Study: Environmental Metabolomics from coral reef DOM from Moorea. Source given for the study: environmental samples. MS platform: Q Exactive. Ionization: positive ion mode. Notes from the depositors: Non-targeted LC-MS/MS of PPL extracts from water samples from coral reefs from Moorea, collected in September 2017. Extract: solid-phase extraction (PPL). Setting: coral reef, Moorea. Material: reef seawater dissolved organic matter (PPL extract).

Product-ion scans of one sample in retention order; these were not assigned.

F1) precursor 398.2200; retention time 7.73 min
99.044,39.2%; 101.060,30.8%; 119.086,30.7%;
157.101,33.8%; 173.096,29.6%; 187.113,29.5%;
197.133,28.6%; 215.108,37.8%; 229.123,39.0%;
243.102,42.1%; 243.139,58.8%; 257.117,34.1%;
257.154,46.6%; 271.133,52.3%; 285.149,53.6%;
289.107,34.9%; 289.144,46.7%; 299.128,35.6%;
303.123,45.6%; 303.160,83.7%; 313.143,31.1%;
317.139,39.5%; 317.175,31.2%; 321.133,49.9%;
321.170,58.0%; 331.117,34.2%; 331.154,85.2%;
335.149,35.8%; 335.186,47.6%; 345.170,44.7%;
349.128,69.2%; 349.166,96.8%; 363.143,29.3%;
363.181,100.0%; 381.153,54.7%; 381.192,68.3%

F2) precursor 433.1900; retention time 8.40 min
81.070,17.9%; 93.070,15.0%; 95.049,13.1%;
95.086,11.7%; 97.065,11.6%; 99.044,11.4%;
105.070,15.6%; 107.086,20.1%; 109.065,19.3%;
109.101,17.2%; 113.060,10.7%; 115.075,17.5%;
119.086,18.5%; 121.065,13.1%; 121.101,16.6%;
123.081,13.1%; 133.102,15.1%; 135.081,11.7%;
143.086,13.4%; 145.102,17.6%; 147.081,11.5%;
159.117,10.9%; 161.097,11.9%; 169.102,11.8%;
171.117,18.0%; 199.111,11.6%; 211.112,12.2%;
225.128,11.0%; 267.137,12.9%; 295.133,10.8%;
319.078,18.8%; 341.176,10.5%; 355.154,11.1%;
355.191,11.0%; 401.156,15.8%; 433.185,100.0%

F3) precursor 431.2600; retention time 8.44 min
81.070,8.4%; 83.049,5.7%; 93.070,8.4%;
95.049,7.0%; 95.086,7.6%; 97.065,6.8%;
105.070,8.8%; 107.086,10.5%; 109.065,8.4%;
109.101,7.3%; 111.044,5.9%; 119.086,8.7%;
121.065,5.7%; 121.102,4.9%; 123.081,8.3%;
133.065,5.0%; 133.101,8.3%; 135.081,6.7%;
143.086,5.3%; 145.102,8.2%; 147.081,6.5%;
149.097,6.1%; 151.076,5.6%; 157.102,7.4%;
159.117,6.9%; 161.096,5.7%; 165.092,5.2%;
171.117,5.2%; 173.097,7.7%; 177.092,5.3%;
203.108,5.0%; 229.123,5.5%; 241.123,5.3%;
293.153,4.9%; 399.184,7.0%; 431.261,100.0%

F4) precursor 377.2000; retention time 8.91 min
81.070,24.8%; 93.070,25.5%; 95.049,22.3%;
95.086,28.9%; 105.070,26.4%; 107.085,21.4%;
109.101,25.1%; 119.086,31.6%; 121.101,27.5%;
131.086,21.5%; 133.101,25.3%; 135.081,23.5%;
145.102,25.9%; 157.102,28.2%; 169.101,23.2%;
171.117,23.4%; 173.096,23.2%; 197.097,25.7%;
211.113,22.6%; 215.107,25.1%; 225.128,26.6%;
229.086,32.6%; 239.144,22.3%; 243.102,22.3%;
243.139,23.4%; 257.154,26.2%; 267.138,25.7%;
271.169,22.8%; 281.154,33.2%; 285.149,45.6%;
299.164,51.6%; 317.176,26.1%; 327.160,37.3%;
345.170,42.9%; 359.186,37.1%; 377.195,100.0%

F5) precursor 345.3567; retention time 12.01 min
75.064,29.3%; 85.101,7.9%; 92.071,2.3%;
228.751,1.7%; 345.361,100.0%

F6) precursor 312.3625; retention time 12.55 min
90.977,3.2%; 107.967,2.8%; 158.964,1.4%;
312.363,100.0%
